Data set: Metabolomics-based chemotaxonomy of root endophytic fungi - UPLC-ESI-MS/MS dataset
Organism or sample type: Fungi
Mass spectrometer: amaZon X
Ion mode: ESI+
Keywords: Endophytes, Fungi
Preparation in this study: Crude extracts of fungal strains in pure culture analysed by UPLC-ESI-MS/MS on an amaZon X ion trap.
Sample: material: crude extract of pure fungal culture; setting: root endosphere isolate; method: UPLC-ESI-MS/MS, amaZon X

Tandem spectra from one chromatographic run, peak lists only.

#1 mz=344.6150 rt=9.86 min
120.1272 (1.00), 300.2897 (0.96)
102.1227 (0.54), 325.2180 (0.31)
327.0946 (0.27), 245.0032 (0.21)
163.0515 (0.19), 313.0882 (0.17)
240.1953 (0.16), 159.1625 (0.16)
282.9325 (0.16), 299.0476 (0.15)
311.2093 (0.14), 258.9922 (0.14)
189.1386 (0.14), 295.1617 (0.13)
183.1125 (0.12), 145.1087 (0.11)

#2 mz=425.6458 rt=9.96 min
267.1446 (1.00), 407.2654 (0.78)
285.1987 (0.75), 244.1572 (0.74)
245.1159 (0.61), 243.1122 (0.52)
409.2646 (0.49), 209.1212 (0.47)
315.1386 (0.28), 268.1807 (0.25)
187.1234 (0.23), 301.1245 (0.20)
269.1404 (0.19), 227.0736 (0.17)
283.1408 (0.16), 408.2588 (0.14)
197.1029 (0.13), 389.2295 (0.13)

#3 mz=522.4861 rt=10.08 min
184.0662 (1.00), 504.3247 (0.85)
505.3014 (0.23), 185.0496 (0.06)
506.3663 (0.03)

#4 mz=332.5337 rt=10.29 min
240.2733 (1.00), 313.1875 (0.94)
295.1562 (0.49), 221.1406 (0.19)
314.2023 (0.16), 241.2622 (0.16)
189.1722 (0.13), 271.1524 (0.10)
296.2209 (0.09), 191.1754 (0.08)
223.1018 (0.06), 187.1021 (0.06)
203.1385 (0.06), 253.1475 (0.05)
277.1594 (0.05), 235.0815 (0.04)
201.1514 (0.04), 237.1443 (0.03)

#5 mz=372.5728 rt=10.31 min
300.3002 (1.00), 283.2587 (0.68)
116.1429 (0.65), 354.2864 (0.38)
282.2391 (0.30), 301.2932 (0.29)
310.3038 (0.18), 284.2227 (0.10)
117.1478 (0.09), 355.2797 (0.08)
115.9004 (0.07), 311.2370 (0.06)
353.2519 (0.05), 336.3508 (0.05)
337.3195 (0.04), 355.0289 (0.03)
336.1649 (0.03)

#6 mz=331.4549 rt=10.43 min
313.1744 (1.00), 295.1680 (0.68)
314.2000 (0.21), 189.2057 (0.16)
296.1863 (0.14), 191.1646 (0.10)
277.1371 (0.09), 187.1569 (0.08)
221.1103 (0.07), 267.2286 (0.06)
253.1634 (0.06), 239.1316 (0.06)
275.0886 (0.05), 161.0990 (0.04)
223.1520 (0.04), 149.1687 (0.04)
237.1040 (0.04), 203.1036 (0.03)

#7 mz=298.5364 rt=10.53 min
279.1874 (1.00), 280.2173 (0.43)
281.0466 (0.33), 180.0236 (0.28)
253.1593 (0.27), 197.1160 (0.26)
245.0844 (0.25), 109.1156 (0.21)
261.2049 (0.21), 184.9989 (0.20)
256.1363 (0.18), 219.0268 (0.18)
218.7730 (0.17), 198.1471 (0.17)
189.1470 (0.15), 243.0916 (0.14)
263.1486 (0.13), 268.2918 (0.13)

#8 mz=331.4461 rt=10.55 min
313.1743 (1.00), 295.1556 (0.46)
314.1777 (0.21), 296.1203 (0.12)
191.2150 (0.09), 189.1781 (0.08)
277.1987 (0.07), 253.1526 (0.07)
223.1220 (0.06), 187.1151 (0.04)
221.1058 (0.04), 185.1100 (0.03)
201.1541 (0.03)

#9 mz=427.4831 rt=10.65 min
409.2547 (1.00), 410.2796 (0.33)
339.1787 (0.25), 287.1560 (0.25)
285.1504 (0.22), 261.1513 (0.17)
283.1697 (0.16), 123.1495 (0.15)
271.1593 (0.13), 391.2664 (0.13)
269.1868 (0.12), 325.1879 (0.12)
284.1516 (0.09), 340.2213 (0.08)
267.1625 (0.07), 313.2523 (0.06)
321.1784 (0.06), 326.2317 (0.06)

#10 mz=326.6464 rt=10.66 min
186.2112 (1.00), 296.3252 (0.38)
297.3246 (0.12), 184.1970 (0.03)

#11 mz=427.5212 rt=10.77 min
409.2963 (1.00), 408.3076 (0.23)
410.2752 (0.22), 391.2223 (0.18)
285.1569 (0.18), 287.1749 (0.16)
325.1896 (0.15), 261.1564 (0.14)
339.2057 (0.14), 283.0593 (0.13)
149.1281 (0.12), 271.0475 (0.09)
284.1370 (0.09), 369.1999 (0.08)
269.1716 (0.08), 123.1014 (0.08)
272.1664 (0.07), 383.1814 (0.07)

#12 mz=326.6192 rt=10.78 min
186.2331 (1.00), 296.3103 (0.55)
295.2006 (0.14), 187.1838 (0.13)
297.3209 (0.11), 267.0945 (0.05)
253.1211 (0.05), 307.0604 (0.03)

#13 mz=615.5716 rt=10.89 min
597.1140 (1.00), 598.1663 (0.43)
599.1776 (0.35), 453.0783 (0.24)
579.1735 (0.19), 580.1411 (0.15)
479.0934 (0.13), 596.3212 (0.09)
372.9490 (0.08), 581.2145 (0.08)
597.7880 (0.07), 435.0302 (0.07)
555.1673 (0.06), 480.0769 (0.05)
454.1569 (0.05), 203.1560 (0.05)
561.1715 (0.04), 573.1448 (0.04)

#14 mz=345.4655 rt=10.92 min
327.2002 (1.00), 295.1861 (0.94)
313.1877 (0.63), 328.2060 (0.26)
189.1547 (0.22), 277.1873 (0.19)
191.2009 (0.18), 296.1764 (0.18)
237.1373 (0.15), 235.1329 (0.14)
267.1978 (0.13), 253.1854 (0.12)
314.1780 (0.10), 309.1895 (0.09)
187.2157 (0.08), 285.2318 (0.08)
201.1170 (0.08), 239.1957 (0.07)

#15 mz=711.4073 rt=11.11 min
367.1803 (1.00), 368.1783 (0.21)
692.2614 (0.17), 693.1265 (0.13)
709.4050 (0.12), 694.2346 (0.12)
691.2054 (0.09), 325.2001 (0.07)
674.3639 (0.07), 666.3679 (0.05)
665.9946 (0.05), 673.3134 (0.04)
668.0202 (0.04), 675.2443 (0.04)
695.3137 (0.03), 665.4078 (0.03)
693.3536 (0.03)

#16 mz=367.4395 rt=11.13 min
177.0469 (1.00), 321.1782 (0.16)
349.1903 (0.11), 178.0107 (0.07)
339.2728 (0.05), 225.1673 (0.05)
296.2274 (0.04), 350.1504 (0.04)
279.9408 (0.04), 323.3274 (0.04)
306.1160 (0.03), 211.0753 (0.03)

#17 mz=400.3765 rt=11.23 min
382.2053 (1.00), 311.2463 (0.84)
356.1953 (0.53), 369.1600 (0.24)
372.1942 (0.21), 201.0738 (0.18)
312.3379 (0.14), 381.2010 (0.11)
229.1004 (0.10), 196.0365 (0.08)
338.2090 (0.08), 383.0571 (0.07)
178.0765 (0.05), 257.1420 (0.05)
227.1624 (0.05), 340.1414 (0.04)
384.1572 (0.04), 231.2308 (0.04)

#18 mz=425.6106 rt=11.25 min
407.2555 (1.00), 365.2152 (0.49)
408.2491 (0.29), 406.2096 (0.17)
389.2483 (0.17), 299.1369 (0.13)
366.1555 (0.12), 409.2914 (0.11)
283.1433 (0.09), 379.2548 (0.08)
281.0996 (0.08), 355.1693 (0.08)
265.1151 (0.08), 323.2024 (0.07)
301.2208 (0.07), 337.2155 (0.07)
325.1792 (0.07), 263.1343 (0.07)

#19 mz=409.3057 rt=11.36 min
267.1815 (1.00), 309.1965 (0.51)
391.2525 (0.40), 213.1111 (0.37)
321.2202 (0.35), 295.2073 (0.21)
268.1591 (0.20), 265.1741 (0.15)
195.1293 (0.14), 307.1941 (0.14)
251.1617 (0.13), 310.1652 (0.13)
392.2702 (0.11), 322.1703 (0.10)
263.1665 (0.10), 227.1381 (0.10)
291.1908 (0.09), 249.1831 (0.09)

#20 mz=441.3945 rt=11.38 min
423.2679 (1.00), 249.2047 (0.92)
424.2890 (0.31), 299.1223 (0.28)
422.2477 (0.25), 425.2087 (0.19)
205.1751 (0.19), 405.2373 (0.17)
421.2313 (0.15), 397.2272 (0.14)
250.2388 (0.14), 317.2596 (0.14)
407.2827 (0.12), 413.1853 (0.12)
395.2351 (0.11), 315.0906 (0.10)
353.1760 (0.09), 297.1039 (0.09)

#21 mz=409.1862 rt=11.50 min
267.1380 (1.00), 391.2379 (0.26)
268.1392 (0.24), 389.2383 (0.19)
309.1440 (0.15), 321.2116 (0.15)
269.1704 (0.13), 334.1087 (0.12)
381.2773 (0.10), 390.2611 (0.10)
335.1188 (0.10), 307.1728 (0.09)
213.1573 (0.09), 209.1544 (0.09)
379.3490 (0.07), 295.1723 (0.07)
211.0873 (0.06), 351.2271 (0.06)

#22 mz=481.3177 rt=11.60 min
355.1899 (1.00), 356.1898 (0.21)
465.2473 (0.12), 463.2327 (0.09)
283.1321 (0.08), 383.2698 (0.07)
371.2315 (0.06), 357.1272 (0.04)
275.0982 (0.03), 367.1831 (0.03)
369.1942 (0.03)

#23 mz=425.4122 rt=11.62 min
407.2609 (1.00), 389.2462 (0.80)
408.2289 (0.28), 319.1791 (0.27)
245.0945 (0.23), 390.2249 (0.18)
371.2599 (0.17), 365.1902 (0.14)
301.1444 (0.13), 409.2403 (0.11)
215.1891 (0.09), 277.1111 (0.08)
355.2070 (0.07), 283.1416 (0.07)
337.1814 (0.06), 229.1817 (0.06)
381.2268 (0.06), 243.1700 (0.06)

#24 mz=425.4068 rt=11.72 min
405.2196 (1.00), 407.2613 (0.86)
406.2265 (0.55), 389.2239 (0.33)
365.1857 (0.32), 301.1691 (0.27)
379.2503 (0.25), 229.1512 (0.24)
408.2999 (0.23), 265.1650 (0.19)
283.1915 (0.18), 281.0914 (0.14)
257.1181 (0.14), 319.1910 (0.13)
299.1306 (0.12), 337.1776 (0.12)
253.1476 (0.11), 383.1696 (0.11)

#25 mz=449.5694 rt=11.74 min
430.2274 (1.00), 433.2915 (0.82)
431.1883 (0.77), 337.1792 (0.67)
362.3675 (0.37), 402.2005 (0.33)
432.2496 (0.32), 404.1370 (0.32)
403.2007 (0.29), 199.0962 (0.27)
244.9974 (0.24), 386.2617 (0.23)
360.3342 (0.22), 414.8035 (0.22)
211.9286 (0.21), 314.1764 (0.20)
240.1321 (0.19), 306.0851 (0.18)

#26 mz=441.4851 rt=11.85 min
423.2553 (1.00), 424.3020 (0.27)
405.2381 (0.23), 425.3068 (0.19)
299.1355 (0.16), 422.3292 (0.15)
395.2547 (0.15), 219.0656 (0.10)
406.3097 (0.09), 407.2929 (0.07)
315.2074 (0.06), 205.1470 (0.06)
186.2200 (0.06), 396.1840 (0.06)
353.2375 (0.05), 383.3094 (0.04)
247.1252 (0.04), 153.0768 (0.04)

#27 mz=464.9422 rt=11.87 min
275.1201 (1.00), 447.2630 (0.71)
448.2262 (0.32), 241.0955 (0.30)
324.3326 (0.28), 445.2269 (0.25)
446.2715 (0.25), 449.2610 (0.23)
161.0506 (0.22), 419.1928 (0.20)
341.1617 (0.18), 351.1227 (0.18)
434.3725 (0.17), 444.9213 (0.16)
355.2053 (0.15), 313.1888 (0.15)
314.1790 (0.14), 297.1616 (0.14)

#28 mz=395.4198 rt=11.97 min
311.1994 (1.00), 377.3080 (0.83)
269.2245 (0.33), 293.2079 (0.28)
251.1880 (0.27), 378.2707 (0.22)
307.2316 (0.22), 312.2435 (0.17)
325.2629 (0.14), 271.1861 (0.11)
294.2231 (0.08), 253.2098 (0.07)
335.2252 (0.07), 297.2304 (0.06)
270.2360 (0.06), 283.2405 (0.05)
241.1686 (0.05), 267.2430 (0.05)

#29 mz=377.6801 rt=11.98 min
159.1358 (1.00), 171.1287 (0.93)
157.1547 (0.76), 253.1618 (0.64)
197.1390 (0.48), 251.1927 (0.43)
293.1973 (0.39), 211.1820 (0.19)
185.1501 (0.17), 183.1365 (0.16)
172.1138 (0.14), 252.1478 (0.13)
142.0974 (0.13), 237.1292 (0.11)
199.1615 (0.10), 155.1588 (0.10)
307.2338 (0.10), 129.1013 (0.09)

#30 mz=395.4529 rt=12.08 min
377.2717 (1.00), 311.1765 (0.79)
293.1989 (0.46), 269.1658 (0.30)
251.0839 (0.20), 307.2136 (0.18)
325.1978 (0.18), 378.2661 (0.14)
376.2335 (0.11), 335.1856 (0.09)
253.1316 (0.08), 271.1807 (0.08)
294.1659 (0.06), 337.1426 (0.06)
270.1500 (0.06), 283.2296 (0.06)
227.1631 (0.05), 312.2016 (0.05)

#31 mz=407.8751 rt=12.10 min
269.1438 (1.00), 211.1586 (0.75)
391.2359 (0.24), 251.1799 (0.15)
267.1718 (0.11), 285.1631 (0.11)
199.1216 (0.09), 389.2431 (0.09)
225.2072 (0.08), 253.1684 (0.07)
321.2170 (0.07), 265.1365 (0.07)
245.1178 (0.07), 209.1766 (0.06)
213.1490 (0.06), 227.1612 (0.06)
351.2344 (0.06), 307.1457 (0.06)

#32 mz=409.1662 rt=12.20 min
269.1839 (1.00), 211.1138 (0.87)
391.2513 (0.28), 270.1438 (0.24)
212.1682 (0.14), 251.1611 (0.14)
392.2691 (0.14), 321.1981 (0.13)
267.1577 (0.12), 253.1062 (0.11)
199.1737 (0.10), 225.1442 (0.09)
265.0914 (0.08), 285.1549 (0.08)
123.1541 (0.08), 227.1068 (0.08)
245.0760 (0.07), 284.1895 (0.07)

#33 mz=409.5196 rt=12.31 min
269.1817 (1.00), 211.1258 (0.75)
391.2384 (0.44), 285.1227 (0.30)
270.1488 (0.18), 267.1548 (0.17)
251.1449 (0.16), 321.2195 (0.14)
392.2713 (0.12), 265.1328 (0.12)
213.1076 (0.12), 283.1028 (0.12)
339.2241 (0.11), 199.0931 (0.11)
351.2285 (0.11), 390.1831 (0.10)
284.2021 (0.10), 173.0747 (0.09)

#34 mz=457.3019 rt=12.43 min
439.2387 (1.00), 421.2571 (0.67)
366.4095 (0.52), 247.0993 (0.31)
440.2432 (0.30), 245.1181 (0.17)
297.1068 (0.17), 422.2600 (0.16)
212.2466 (0.13), 337.1492 (0.06)
369.2196 (0.05), 248.1149 (0.05)
229.0947 (0.04), 203.0721 (0.04)
204.9843 (0.04), 230.1141 (0.04)

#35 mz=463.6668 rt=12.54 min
447.2553 (1.00), 355.2220 (0.28)
275.1166 (0.14), 356.1756 (0.07)
338.2104 (0.04)

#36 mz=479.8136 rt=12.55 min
461.2359 (1.00), 443.2372 (0.55)
462.2243 (0.34), 433.3032 (0.24)
444.2323 (0.19), 463.1735 (0.17)
355.2194 (0.15), 408.2761 (0.12)
434.3486 (0.11), 451.3253 (0.09)
303.0132 (0.08), 247.0557 (0.07)
435.3410 (0.07), 319.0991 (0.06)
371.1999 (0.06), 318.0424 (0.05)
409.2705 (0.05), 419.2919 (0.04)

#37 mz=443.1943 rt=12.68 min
425.2603 (1.00), 423.2739 (0.76)
331.2108 (0.60), 395.2670 (0.57)
407.2545 (0.40), 424.2919 (0.26)
426.2374 (0.23), 317.1501 (0.20)
396.2464 (0.19), 353.3080 (0.19)
409.2608 (0.17), 315.1943 (0.16)
283.2001 (0.15), 397.2557 (0.15)
413.2670 (0.15), 313.2042 (0.11)
281.1623 (0.11), 405.2825 (0.11)

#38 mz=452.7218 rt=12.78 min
312.3804 (1.00), 433.2197 (0.23)
435.3016 (0.21), 413.2097 (0.16)
310.3297 (0.15), 434.2320 (0.12)
408.3568 (0.10), 411.2018 (0.10)
407.1895 (0.08), 393.2555 (0.08)
410.2397 (0.07), 309.1555 (0.07)
412.2178 (0.05), 325.1085 (0.03)
432.2751 (0.03), 451.1646 (0.03)
436.0226 (0.03), 409.1558 (0.03)

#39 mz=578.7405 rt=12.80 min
560.4294 (1.00), 559.2906 (0.48)
561.3334 (0.43), 389.2025 (0.42)
356.2724 (0.33), 322.2638 (0.32)
486.3806 (0.32), 465.3058 (0.29)
247.0496 (0.21), 300.2993 (0.19)
364.3483 (0.19), 562.4176 (0.18)
390.1488 (0.18), 467.2049 (0.17)
294.2602 (0.16), 365.3584 (0.16)
466.2637 (0.15), 533.1410 (0.15)

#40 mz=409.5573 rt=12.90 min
391.2502 (1.00), 267.1306 (0.43)
284.1385 (0.30), 285.1160 (0.23)
392.2422 (0.20), 325.1982 (0.19)
321.1387 (0.19), 283.1319 (0.19)
125.1334 (0.17), 265.0982 (0.16)
269.1140 (0.13), 339.1542 (0.12)
281.1985 (0.11), 249.0794 (0.11)
390.2339 (0.11), 279.1694 (0.09)
365.1624 (0.08), 225.0294 (0.07)

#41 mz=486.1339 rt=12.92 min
315.2051 (1.00), 394.4717 (0.39)
316.2051 (0.22), 228.2409 (0.16)
395.4586 (0.10), 441.0411 (0.08)
240.2508 (0.05), 440.3073 (0.05)
300.2754 (0.04), 333.1985 (0.04)

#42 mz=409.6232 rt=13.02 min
391.2654 (1.00), 267.1100 (0.87)
265.1270 (0.82), 125.1650 (0.73)
321.1910 (0.52), 393.2733 (0.38)
249.1766 (0.36), 225.1241 (0.20)
392.2196 (0.19), 195.1576 (0.19)
303.1539 (0.14), 339.2132 (0.14)
279.1885 (0.14), 173.1690 (0.14)
215.0865 (0.12), 266.0893 (0.12)
211.0603 (0.12), 213.1518 (0.11)

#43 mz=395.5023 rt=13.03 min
354.1537 (1.00), 373.2347 (0.54)
377.2885 (0.51), 271.1597 (0.43)
371.8826 (0.39), 372.7369 (0.35)
378.2683 (0.34), 313.1779 (0.26)
373.6817 (0.25), 374.0856 (0.21)
311.2529 (0.20), 269.1399 (0.20)
325.1443 (0.18), 374.9658 (0.15)
355.1826 (0.14), 297.1376 (0.13)
310.1400 (0.12), 312.1651 (0.12)

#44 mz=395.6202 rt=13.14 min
377.2134 (1.00), 311.1877 (0.92)
269.1655 (0.85), 255.1891 (0.71)
293.1561 (0.29), 271.0875 (0.27)
253.2521 (0.25), 379.2892 (0.25)
324.1471 (0.24), 378.3568 (0.22)
376.2006 (0.22), 268.0967 (0.21)
309.2406 (0.20), 267.2668 (0.19)
354.2655 (0.18), 367.2279 (0.17)
237.1709 (0.16), 353.0860 (0.16)

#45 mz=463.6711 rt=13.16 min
357.2044 (1.00), 355.1835 (0.60)
445.2606 (0.51), 419.2678 (0.43)
447.2219 (0.29), 446.2566 (0.20)
420.2839 (0.13), 329.2761 (0.12)
356.1866 (0.09), 352.1331 (0.09)
422.1151 (0.08), 353.1658 (0.08)
421.0328 (0.07), 437.2843 (0.07)
309.2990 (0.07), 433.2549 (0.06)
321.0485 (0.06), 381.0394 (0.05)

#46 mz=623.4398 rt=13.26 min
511.2144 (1.00), 512.1821 (0.32)
493.2114 (0.15), 494.2010 (0.05)
513.1891 (0.05)

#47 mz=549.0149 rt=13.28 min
292.2217 (1.00), 532.3779 (0.85)
309.2841 (0.77), 300.2979 (0.67)
529.3746 (0.61), 547.3551 (0.54)
449.3341 (0.53), 530.4219 (0.52)
531.1505 (0.48), 539.7313 (0.42)
294.2272 (0.41), 318.2473 (0.38)
282.3326 (0.33), 270.3135 (0.30)
531.3219 (0.30), 356.3434 (0.26)
503.2210 (0.24), 534.0763 (0.23)

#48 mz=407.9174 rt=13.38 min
389.2509 (1.00), 371.2396 (0.41)
225.0838 (0.33), 391.2430 (0.33)
319.1578 (0.29), 390.2255 (0.25)
199.1116 (0.24), 247.1125 (0.19)
239.1268 (0.19), 265.1415 (0.19)
267.1429 (0.16), 372.2643 (0.15)
229.2066 (0.15), 305.1841 (0.14)
203.1703 (0.13), 325.1524 (0.12)
337.1525 (0.12), 211.1063 (0.11)

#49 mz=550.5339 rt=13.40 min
294.2704 (1.00), 295.2806 (0.20)
300.2700 (0.16), 532.3986 (0.09)
282.2812 (0.09), 533.3885 (0.04)
301.2840 (0.03)

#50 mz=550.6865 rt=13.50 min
294.2585 (1.00), 295.2720 (0.22)
532.3668 (0.22), 533.2578 (0.14)
300.2776 (0.13), 505.2457 (0.08)
417.3465 (0.07), 447.2716 (0.07)
507.2401 (0.06), 370.8459 (0.06)
532.0502 (0.06), 282.2120 (0.06)
356.7723 (0.05), 425.0597 (0.05)
341.2794 (0.05), 413.3680 (0.04)
301.2701 (0.04), 296.2014 (0.04)

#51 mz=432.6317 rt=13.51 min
387.0559 (1.00), 415.1896 (0.92)
333.1154 (0.66), 332.0558 (0.59)
340.7115 (0.45), 391.1957 (0.43)
309.2425 (0.40), 388.2913 (0.39)
387.3155 (0.37), 303.1780 (0.36)
355.1414 (0.33), 398.0914 (0.32)
213.1781 (0.31), 261.0217 (0.30)
417.9981 (0.27), 302.3031 (0.27)
414.2404 (0.26), 343.3966 (0.24)

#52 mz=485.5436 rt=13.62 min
255.1817 (1.00), 466.3446 (0.67)
483.2320 (0.63), 271.1062 (0.42)
467.0760 (0.36), 441.2784 (0.35)
329.2035 (0.29), 315.1571 (0.23)
483.3655 (0.21), 465.3581 (0.21)
198.1155 (0.19), 425.2554 (0.18)
206.0220 (0.17), 462.9280 (0.17)
395.2723 (0.16), 426.4289 (0.15)
287.8030 (0.15), 475.1392 (0.14)

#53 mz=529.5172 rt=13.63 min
449.1753 (1.00), 511.2634 (0.51)
340.1482 (0.42), 271.0731 (0.39)
483.2068 (0.37), 499.1217 (0.36)
377.4582 (0.36), 327.2028 (0.36)
471.1936 (0.35), 466.0541 (0.35)
381.1815 (0.31), 485.0014 (0.31)
510.4686 (0.30), 373.1474 (0.29)
369.0429 (0.29), 415.1968 (0.28)
270.3044 (0.28), 492.4283 (0.28)

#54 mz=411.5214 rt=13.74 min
287.1539 (1.00), 285.1525 (0.47)
341.2303 (0.36), 393.2733 (0.34)
353.2639 (0.29), 269.1715 (0.24)
288.1335 (0.18), 271.1560 (0.17)
395.3305 (0.16), 231.1113 (0.16)
173.0812 (0.14), 241.1701 (0.13)
394.2610 (0.12), 205.0566 (0.12)
323.1878 (0.12), 309.2030 (0.12)
267.1372 (0.11), 159.1249 (0.11)

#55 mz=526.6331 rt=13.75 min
270.2824 (1.00), 271.3223 (0.20)
300.2408 (0.15), 508.5211 (0.09)
282.2638 (0.06), 485.1413 (0.03)

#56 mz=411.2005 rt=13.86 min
285.1429 (1.00), 283.1638 (0.33)
339.1886 (0.32), 353.2331 (0.28)
391.2033 (0.20), 393.2630 (0.19)
286.1783 (0.18), 287.1237 (0.15)
267.1437 (0.12), 284.1611 (0.12)
189.1000 (0.12), 269.1321 (0.11)
354.2737 (0.11), 257.2261 (0.10)
392.2433 (0.10), 321.1888 (0.09)
217.0905 (0.08), 341.1946 (0.08)

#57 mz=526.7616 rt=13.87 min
270.2650 (1.00), 300.2386 (0.18)
271.2363 (0.13), 509.2180 (0.10)
508.4322 (0.09), 282.2416 (0.07)
327.1179 (0.06), 283.1958 (0.06)
301.2252 (0.05), 485.2039 (0.05)
484.0718 (0.04), 510.3012 (0.04)

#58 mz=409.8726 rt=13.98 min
285.1577 (1.00), 391.2402 (0.78)
269.2474 (0.69), 339.2100 (0.53)
283.1611 (0.46), 393.2047 (0.43)
227.0896 (0.40), 287.0991 (0.35)
353.2001 (0.32), 267.1666 (0.29)
284.2043 (0.26), 251.1912 (0.26)
341.1862 (0.24), 351.2155 (0.21)
335.2159 (0.19), 286.1667 (0.17)
225.0986 (0.17), 392.3605 (0.17)

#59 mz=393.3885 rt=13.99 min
149.0210 (1.00), 281.1719 (0.64)
279.0647 (0.41), 167.0614 (0.21)
260.8230 (0.17), 150.0190 (0.13)
260.2558 (0.13), 113.1358 (0.10)
282.1606 (0.08), 267.0970 (0.06)
259.9258 (0.05), 375.2465 (0.05)
259.7366 (0.04), 263.1454 (0.04)
280.1241 (0.04), 268.2603 (0.03)

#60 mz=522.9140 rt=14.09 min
298.3724 (1.00), 270.3290 (0.84)
299.3411 (0.23), 271.3239 (0.22)
268.2906 (0.06)

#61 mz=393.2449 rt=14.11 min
149.0122 (1.00), 268.1535 (0.69)
278.9883 (0.55), 281.1664 (0.38)
269.1648 (0.29), 267.1649 (0.21)
375.3275 (0.19), 289.1246 (0.19)
167.0616 (0.19), 279.9965 (0.16)
150.0129 (0.15), 211.0996 (0.14)
323.1436 (0.14), 265.1440 (0.14)
173.1622 (0.13), 157.1707 (0.13)
309.2509 (0.12), 229.1048 (0.12)

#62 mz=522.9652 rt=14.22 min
298.3488 (1.00), 270.2691 (0.73)
299.3002 (0.12), 271.3252 (0.10)
255.0946 (0.10), 479.2750 (0.05)
477.2566 (0.05), 505.3235 (0.05)
483.1368 (0.05), 481.9915 (0.04)
391.2711 (0.03), 419.3857 (0.03)
503.2923 (0.03), 481.1257 (0.03)
504.1086 (0.03)

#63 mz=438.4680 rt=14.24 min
392.2548 (1.00), 421.2976 (0.90)
296.2829 (0.60), 377.2716 (0.29)
239.1225 (0.28), 420.2054 (0.25)
420.9448 (0.23), 297.2645 (0.20)
391.7769 (0.19), 419.3803 (0.18)
379.2785 (0.17), 185.0659 (0.17)
393.3310 (0.17), 422.2440 (0.16)
381.2568 (0.16), 339.2095 (0.14)
407.2674 (0.13), 282.2075 (0.12)

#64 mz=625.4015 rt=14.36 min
483.3509 (1.00), 371.2157 (0.89)
484.3297 (0.39), 313.2043 (0.21)
372.2254 (0.15), 623.4120 (0.14)
329.1403 (0.11), 607.4429 (0.09)
606.3994 (0.09), 485.3639 (0.09)
271.1364 (0.07), 314.2061 (0.06)
608.2723 (0.05), 597.4604 (0.05)
370.2318 (0.04), 579.1810 (0.04)
330.2329 (0.04), 369.1189 (0.04)

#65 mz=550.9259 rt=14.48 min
298.3504 (1.00), 299.3257 (0.15)
491.4003 (0.08), 296.2563 (0.07)
533.3732 (0.06), 532.3804 (0.05)
324.3152 (0.05), 199.1088 (0.04)
461.3620 (0.03)

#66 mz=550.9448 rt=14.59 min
298.3483 (1.00), 535.3643 (0.79)
299.3486 (0.21), 171.1019 (0.19)
296.3228 (0.07), 295.2551 (0.06)
534.1734 (0.05), 491.3084 (0.05)
419.1228 (0.04), 300.3672 (0.04)
531.4309 (0.04), 532.6113 (0.04)
516.3970 (0.04), 505.1682 (0.04)
476.3187 (0.04), 507.1830 (0.04)
423.2151 (0.03), 359.3335 (0.03)

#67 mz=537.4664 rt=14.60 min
255.1378 (1.00), 197.0881 (0.16)
256.1304 (0.11), 213.1137 (0.09)
491.3103 (0.08), 433.3247 (0.05)
374.2154 (0.03)

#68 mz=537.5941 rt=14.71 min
255.1371 (1.00), 256.1169 (0.13)
197.0585 (0.12), 213.1160 (0.07)
491.3775 (0.05)

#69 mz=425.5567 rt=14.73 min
407.2414 (1.00), 408.3067 (0.23)
217.2214 (0.19), 406.3532 (0.14)
409.1517 (0.14), 389.3217 (0.12)
393.2202 (0.11), 281.0643 (0.11)
232.2091 (0.08), 239.0783 (0.08)
163.1438 (0.08), 229.2057 (0.08)
207.1232 (0.07), 282.0675 (0.07)
342.1522 (0.07), 266.2234 (0.07)
324.9874 (0.07), 189.2091 (0.07)

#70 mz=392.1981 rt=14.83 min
265.1622 (1.00), 266.1440 (0.85)
267.1273 (0.44), 173.0786 (0.32)
307.1794 (0.12), 237.1725 (0.10)
321.1476 (0.09), 251.1503 (0.08)
171.0688 (0.08), 211.1109 (0.07)
225.1234 (0.07), 213.1755 (0.06)
223.1337 (0.06), 268.1859 (0.06)
247.1248 (0.05), 199.0870 (0.04)
174.0768 (0.04), 279.0889 (0.04)

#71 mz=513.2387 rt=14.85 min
511.3220 (1.00), 327.1248 (0.75)
495.2008 (0.46), 477.3772 (0.30)
496.2145 (0.26), 256.2737 (0.25)
283.3528 (0.23), 469.2629 (0.22)
255.1155 (0.18), 472.1982 (0.17)
445.3119 (0.16), 315.1854 (0.16)
343.2173 (0.15), 497.3063 (0.15)
233.1743 (0.15), 399.2508 (0.14)
455.1510 (0.14), 466.3681 (0.13)

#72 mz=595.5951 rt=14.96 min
313.1651 (1.00), 255.1463 (0.25)
271.1344 (0.18), 314.1671 (0.16)
256.1313 (0.03)

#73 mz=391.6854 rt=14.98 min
265.1376 (1.00), 266.1658 (0.83)
267.1561 (0.74), 268.1458 (0.53)
173.0612 (0.39), 321.1535 (0.39)
148.9855 (0.36), 279.0939 (0.25)
211.1573 (0.22), 373.2579 (0.21)
377.3091 (0.19), 253.1463 (0.17)
247.1766 (0.17), 375.2122 (0.16)
237.0388 (0.15), 239.1091 (0.15)
251.0379 (0.15), 209.0835 (0.15)

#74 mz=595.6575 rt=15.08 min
313.1489 (1.00), 255.1227 (0.23)
314.1325 (0.15), 271.1036 (0.15)
213.1065 (0.03)
